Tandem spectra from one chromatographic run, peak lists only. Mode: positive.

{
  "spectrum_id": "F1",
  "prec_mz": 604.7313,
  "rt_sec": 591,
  "peaks": [[123.0395, 0.116], [137.0552, 0.045], [181.0805, 0.049], [183.0611, 0.037], [195.0950, 0.069], [197.0766, 0.057], [200.9495, 0.231], [209.0744, 0.043], [211.0891, 0.051], [223.0906, 0.040], [237.1024, 0.039], [255.1138, 0.042], [329.1528, 0.049], [336.9215, 0.047], [543.4669, 0.042], [601.4701, 0.077], [602.4867, 0.041], [604.7301, 1.000]]
}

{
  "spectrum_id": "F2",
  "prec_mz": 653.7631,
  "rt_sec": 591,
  "peaks": [[123.0401, 0.031], [137.0539, 0.016], [181.0787, 0.009], [193.0804, 0.011], [197.0781, 0.018], [200.9498, 0.009], [221.1098, 0.011], [223.0894, 0.009], [237.1070, 0.016], [251.1207, 0.012], [267.1147, 0.008], [295.1435, 0.011], [634.9050, 0.012], [635.1542, 0.029], [635.4069, 0.010], [635.6549, 0.010], [651.4122, 0.010], [653.7620, 1.000]]
}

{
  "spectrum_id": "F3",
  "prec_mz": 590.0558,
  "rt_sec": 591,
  "peaks": [[123.0406, 0.034], [137.0542, 0.020], [197.0759, 0.017], [252.8701, 0.016], [255.1140, 0.021], [320.8593, 0.022], [529.4485, 0.017], [587.5403, 0.473], [588.5424, 0.219], [590.0539, 1.000]]
}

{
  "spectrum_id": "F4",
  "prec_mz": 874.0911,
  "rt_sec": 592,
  "peaks": [[123.0389, 0.010], [200.9510, 0.007], [226.9466, 0.011], [824.8669, 0.009], [853.5522, 0.008], [853.8835, 0.014], [854.2299, 0.009], [854.5546, 0.007], [871.4396, 0.007], [872.1020, 0.006], [872.4726, 0.006], [872.5846, 0.054], [874.0916, 1.000]]
}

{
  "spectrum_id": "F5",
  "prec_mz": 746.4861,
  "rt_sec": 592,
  "peaks": [[123.0388, 0.041], [137.0534, 0.015], [181.0808, 0.023], [193.0775, 0.015], [200.9493, 0.051], [223.0895, 0.013], [226.9481, 0.017], [237.1078, 0.013], [329.1509, 0.026], [336.9177, 0.016], [728.4549, 0.013], [743.3550, 0.013], [743.4670, 0.017], [743.5773, 0.018], [743.6835, 0.013], [744.4666, 0.015], [744.5767, 0.020], [746.4854, 1.000]]
}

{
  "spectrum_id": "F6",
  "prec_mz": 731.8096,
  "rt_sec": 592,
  "peaks": [[123.0389, 0.017], [137.0532, 0.015], [179.0624, 0.014], [181.0811, 0.016], [195.0962, 0.022], [197.0730, 0.015], [200.9529, 0.013], [226.9474, 0.031], [251.1169, 0.014], [715.6989, 0.018], [715.9531, 0.017], [728.4793, 0.018], [729.3426, 0.014], [729.3819, 0.015], [729.4565, 0.017], [729.5052, 0.016], [729.5849, 0.016], [731.8101, 1.000]]
}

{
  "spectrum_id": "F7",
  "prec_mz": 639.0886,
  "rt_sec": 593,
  "peaks": [[123.0404, 0.030], [137.0523, 0.013], [181.0800, 0.013], [193.0818, 0.012], [195.0940, 0.015], [197.0746, 0.014], [200.9469, 0.023], [237.1068, 0.022], [255.1149, 0.011], [311.2893, 0.012], [623.8950, 0.019], [624.1503, 0.017], [624.4043, 0.020], [635.4091, 0.013], [635.6565, 0.021], [635.9078, 0.013], [636.3897, 0.011], [639.0880, 1.000]]
}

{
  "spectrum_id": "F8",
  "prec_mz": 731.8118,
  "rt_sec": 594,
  "peaks": [[123.0379, 0.020], [137.0535, 0.021], [181.0796, 0.018], [195.0967, 0.012], [197.0751, 0.012], [200.9478, 0.013], [209.0747, 0.015], [226.9479, 0.016], [252.8728, 0.012], [295.1456, 0.013], [715.4489, 0.011], [716.2050, 0.015], [728.4760, 0.017], [729.3452, 0.013], [729.3873, 0.022], [729.4490, 0.016], [729.5509, 0.012], [731.8109, 1.000]]
}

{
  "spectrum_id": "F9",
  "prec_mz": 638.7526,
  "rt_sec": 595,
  "peaks": [[123.0410, 0.026], [137.0548, 0.012], [195.0958, 0.023], [197.0760, 0.024], [200.9476, 0.015], [209.0748, 0.016], [223.0882, 0.012], [226.9485, 0.014], [283.2583, 0.012], [295.1450, 0.015], [309.1584, 0.013], [381.1829, 0.012], [623.8955, 0.012], [635.1525, 0.017], [635.3990, 0.025], [635.6543, 0.022], [635.9019, 0.013], [638.7527, 1.000]]
}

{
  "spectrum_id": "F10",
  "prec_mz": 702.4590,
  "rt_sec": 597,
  "peaks": [[123.0398, 0.018], [137.0541, 0.015], [158.9607, 0.017], [181.0808, 0.012], [197.0752, 0.020], [211.0868, 0.012], [226.9467, 0.057], [255.1152, 0.016], [682.4351, 0.011], [682.6816, 0.014], [682.9334, 0.015], [698.4761, 0.010], [698.9792, 0.071], [699.4778, 0.064], [699.5432, 0.017], [699.9781, 0.027], [700.4827, 0.014], [702.4600, 1.000]]
}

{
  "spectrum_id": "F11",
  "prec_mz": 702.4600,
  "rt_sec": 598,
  "peaks": [[123.0399, 0.030], [137.0552, 0.011], [158.9608, 0.009], [181.0803, 0.011], [195.0955, 0.017], [197.0752, 0.010], [226.9463, 0.031], [237.1051, 0.016], [255.1157, 0.015], [329.1481, 0.010], [362.9228, 0.011], [682.4338, 0.016], [682.6841, 0.021], [682.9351, 0.020], [698.9775, 0.071], [699.4769, 0.063], [699.9752, 0.024], [702.4595, 1.000]]
}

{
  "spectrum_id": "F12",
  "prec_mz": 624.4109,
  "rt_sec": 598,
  "peaks": [[477.9825, 0.044], [539.9980, 0.147], [558.0106, 0.035], [622.0196, 1.000], [624.4119, 0.558]]
}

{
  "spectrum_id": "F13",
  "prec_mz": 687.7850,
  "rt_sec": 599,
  "peaks": [[123.0391, 0.029], [137.0539, 0.018], [179.0654, 0.017], [181.0808, 0.013], [197.0783, 0.015], [237.1047, 0.016], [255.1158, 0.014], [329.1501, 0.019], [385.1786, 0.014], [671.4282, 0.017], [671.6810, 0.029], [671.9258, 0.022], [672.1807, 0.016], [685.3463, 0.025], [685.4244, 0.028], [685.5627, 0.038], [685.6447, 0.012], [687.7848, 1.000]]
}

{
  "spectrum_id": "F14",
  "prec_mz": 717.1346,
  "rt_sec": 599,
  "peaks": [[123.0393, 0.031], [137.0551, 0.017], [174.9498, 0.014], [179.0617, 0.019], [181.0795, 0.018], [195.0938, 0.015], [197.0733, 0.019], [200.9481, 0.015], [209.0772, 0.017], [223.0918, 0.015], [226.9484, 0.020], [251.1180, 0.014], [253.1018, 0.015], [255.1184, 0.019], [714.5433, 0.014], [715.4026, 0.016], [715.5413, 0.028], [717.1358, 1.000]]
}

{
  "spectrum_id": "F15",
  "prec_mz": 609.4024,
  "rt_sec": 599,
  "peaks": [[123.0400, 0.027], [137.0553, 0.014], [158.9604, 0.008], [165.0477, 0.011], [179.0633, 0.010], [195.0966, 0.012], [200.9484, 0.091], [209.0755, 0.009], [221.1118, 0.010], [237.1039, 0.018], [255.1141, 0.013], [295.1462, 0.009], [311.1420, 0.009], [329.1539, 0.010], [336.9192, 0.010], [365.1906, 0.009], [563.3672, 0.009], [609.4018, 1.000]]
}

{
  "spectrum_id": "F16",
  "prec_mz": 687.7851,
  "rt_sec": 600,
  "peaks": [[123.0386, 0.019], [137.0549, 0.014], [181.0804, 0.018], [193.0803, 0.010], [195.0965, 0.013], [226.9481, 0.009], [255.1166, 0.015], [329.1509, 0.014], [385.1774, 0.009], [671.4244, 0.016], [671.6752, 0.018], [671.9229, 0.009], [684.4568, 0.009], [684.6216, 0.010], [685.3591, 0.017], [685.4276, 0.031], [685.5598, 0.031], [687.7845, 1.000]]
}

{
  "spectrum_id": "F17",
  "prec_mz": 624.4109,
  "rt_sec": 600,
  "peaks": [[477.9825, 0.039], [539.9968, 0.093], [558.0095, 0.037], [622.0197, 1.000], [624.4117, 0.403]]
}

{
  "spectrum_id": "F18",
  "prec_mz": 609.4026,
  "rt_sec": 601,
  "peaks": [[123.0401, 0.018], [137.0556, 0.009], [158.9632, 0.008], [181.0792, 0.008], [193.0806, 0.011], [197.0746, 0.008], [200.9488, 0.056], [221.1090, 0.008], [223.0896, 0.007], [237.1037, 0.007], [251.1230, 0.006], [255.1148, 0.008], [295.1483, 0.011], [323.1422, 0.006], [336.9212, 0.007], [607.2878, 0.006], [607.3911, 0.006], [609.4025, 1.000]]
}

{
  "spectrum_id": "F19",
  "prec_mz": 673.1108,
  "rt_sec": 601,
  "peaks": [[123.0396, 0.020], [137.0547, 0.013], [181.0807, 0.016], [195.0968, 0.012], [197.0744, 0.017], [200.9490, 0.039], [237.1058, 0.016], [255.1152, 0.016], [329.1518, 0.013], [660.4217, 0.012], [660.6650, 0.014], [669.4490, 0.014], [670.4545, 0.013], [670.9431, 0.020], [671.3510, 0.013], [671.4247, 0.034], [671.5479, 0.025], [673.1099, 1.000]]
}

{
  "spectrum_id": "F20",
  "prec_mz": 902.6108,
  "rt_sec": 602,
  "peaks": [[123.0400, 0.013], [137.0547, 0.008], [158.9618, 0.006], [181.0812, 0.006], [226.9491, 0.007], [267.1106, 0.006], [843.5533, 0.007], [843.8812, 0.009], [844.2103, 0.006], [844.5548, 0.006], [858.5573, 0.006], [899.6219, 0.007], [900.9326, 0.005], [902.6108, 1.000]]
}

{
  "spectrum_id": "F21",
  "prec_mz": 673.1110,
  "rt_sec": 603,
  "peaks": [[123.0401, 0.013], [137.0535, 0.011], [181.0807, 0.013], [193.0803, 0.009], [197.0756, 0.017], [200.9487, 0.018], [237.1065, 0.009], [255.1156, 0.009], [295.1434, 0.009], [329.1476, 0.011], [669.9508, 0.010], [670.4542, 0.011], [670.5347, 0.009], [670.9471, 0.012], [671.3701, 0.017], [671.4279, 0.026], [671.5524, 0.023], [673.1096, 1.000]]
}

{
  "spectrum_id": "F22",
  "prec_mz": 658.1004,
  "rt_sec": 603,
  "peaks": [[123.0408, 0.032], [137.0549, 0.024], [179.0990, 0.014], [181.0809, 0.031], [195.0945, 0.018], [197.0743, 0.016], [209.0752, 0.015], [226.9458, 0.013], [237.1046, 0.020], [295.1444, 0.014], [311.1411, 0.014], [329.1495, 0.015], [638.4146, 0.016], [638.6580, 0.024], [638.9041, 0.016], [639.1584, 0.020], [655.5433, 0.024], [658.0999, 1.000]]
}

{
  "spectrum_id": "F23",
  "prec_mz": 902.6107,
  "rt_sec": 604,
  "peaks": [[123.0401, 0.011], [137.0560, 0.009], [193.0800, 0.008], [197.0773, 0.011], [226.9475, 0.020], [737.5012, 0.005], [843.5513, 0.012], [843.8738, 0.009], [844.2109, 0.011], [858.2160, 0.009], [858.5546, 0.011], [859.2275, 0.005], [899.6060, 0.007], [899.9438, 0.010], [900.4243, 0.007], [900.5982, 0.007], [901.0858, 0.006], [902.6097, 1.000]]
}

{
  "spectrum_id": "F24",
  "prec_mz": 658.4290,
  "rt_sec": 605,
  "peaks": [[123.0401, 0.010], [137.0538, 0.017], [181.0788, 0.018], [195.0936, 0.014], [197.0708, 0.012], [209.0701, 0.011], [226.9450, 0.008], [237.1053, 0.011], [255.1132, 0.013], [267.1164, 0.007], [295.1434, 0.007], [313.1535, 0.009], [638.4027, 0.019], [638.6497, 0.023], [638.9019, 0.010], [655.5496, 0.014], [656.3961, 0.008], [658.4285, 1.000]]
}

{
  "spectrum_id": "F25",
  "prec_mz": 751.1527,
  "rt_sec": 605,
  "peaks": [[123.0376, 0.019], [158.9589, 0.009], [165.0852, 0.008], [177.1058, 0.008], [181.0806, 0.009], [183.0552, 0.007], [197.0714, 0.011], [226.9473, 0.009], [251.1192, 0.010], [311.1440, 0.007], [329.1513, 0.007], [719.2000, 0.007], [743.6769, 0.008], [748.2398, 0.007], [749.4601, 0.015], [749.5190, 0.009], [749.5875, 0.007], [751.1501, 1.000]]
}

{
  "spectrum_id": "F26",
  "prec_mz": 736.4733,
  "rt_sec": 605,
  "peaks": [[123.0378, 0.017], [137.0541, 0.011], [158.9616, 0.013], [181.0791, 0.012], [193.0786, 0.008], [197.0717, 0.014], [209.0692, 0.008], [226.9465, 0.028], [237.1023, 0.016], [279.1141, 0.007], [687.7806, 0.009], [718.9476, 0.010], [733.4452, 0.008], [733.5781, 0.012], [734.0739, 0.008], [734.5684, 0.012], [734.8869, 0.008], [736.4763, 1.000]]
}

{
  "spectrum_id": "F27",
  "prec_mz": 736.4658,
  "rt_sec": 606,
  "peaks": [[123.0357, 0.013], [137.0518, 0.009], [158.9568, 0.012], [179.0598, 0.009], [181.0753, 0.011], [184.8818, 0.007], [197.0700, 0.011], [226.9416, 0.016], [313.1512, 0.007], [325.1451, 0.007], [697.1788, 0.007], [718.9438, 0.014], [719.1902, 0.016], [733.5042, 0.008], [733.8290, 0.008], [734.4449, 0.009], [734.5635, 0.008], [736.4659, 1.000]]
}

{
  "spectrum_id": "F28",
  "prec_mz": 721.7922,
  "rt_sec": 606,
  "peaks": [[123.0355, 0.016], [137.0496, 0.011], [181.0786, 0.011], [197.0710, 0.017], [211.0857, 0.015], [226.9427, 0.015], [251.1164, 0.013], [255.1099, 0.013], [707.9385, 0.019], [708.1838, 0.013], [709.4545, 0.011], [718.9387, 0.028], [719.1895, 0.037], [719.4368, 0.043], [719.7021, 0.014], [719.9389, 0.020], [720.1834, 0.010], [721.7896, 1.000]]
}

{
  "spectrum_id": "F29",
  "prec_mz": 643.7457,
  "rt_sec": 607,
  "peaks": [[123.0366, 0.047], [181.0760, 0.050], [193.0765, 0.023], [197.0686, 0.031], [200.9441, 0.047], [209.0707, 0.025], [255.1078, 0.033], [329.1440, 0.029], [627.3845, 0.036], [627.6345, 0.048], [627.8929, 0.035], [640.9233, 0.022], [641.3087, 0.030], [641.4067, 0.041], [641.5090, 0.028], [641.5470, 0.025], [641.8969, 0.023], [643.7452, 1.000]]
}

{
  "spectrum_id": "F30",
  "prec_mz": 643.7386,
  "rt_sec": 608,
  "peaks": [[123.0357, 0.030], [137.0512, 0.020], [179.0592, 0.012], [181.0754, 0.021], [195.0874, 0.016], [197.0679, 0.027], [200.9418, 0.021], [223.0819, 0.013], [237.0978, 0.020], [255.1054, 0.017], [329.1440, 0.022], [627.3754, 0.016], [627.6301, 0.021], [640.4076, 0.016], [641.3186, 0.019], [641.4076, 0.030], [641.4861, 0.020], [643.7382, 1.000]]
}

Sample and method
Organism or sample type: Mus musculus
Instrument: maXis
Preparation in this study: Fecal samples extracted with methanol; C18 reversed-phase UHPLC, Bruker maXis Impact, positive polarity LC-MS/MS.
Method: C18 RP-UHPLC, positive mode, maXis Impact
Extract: methanol
Material: feces
Study: SEED Mouse Fecal
Tags: mouse, fecal, SEED
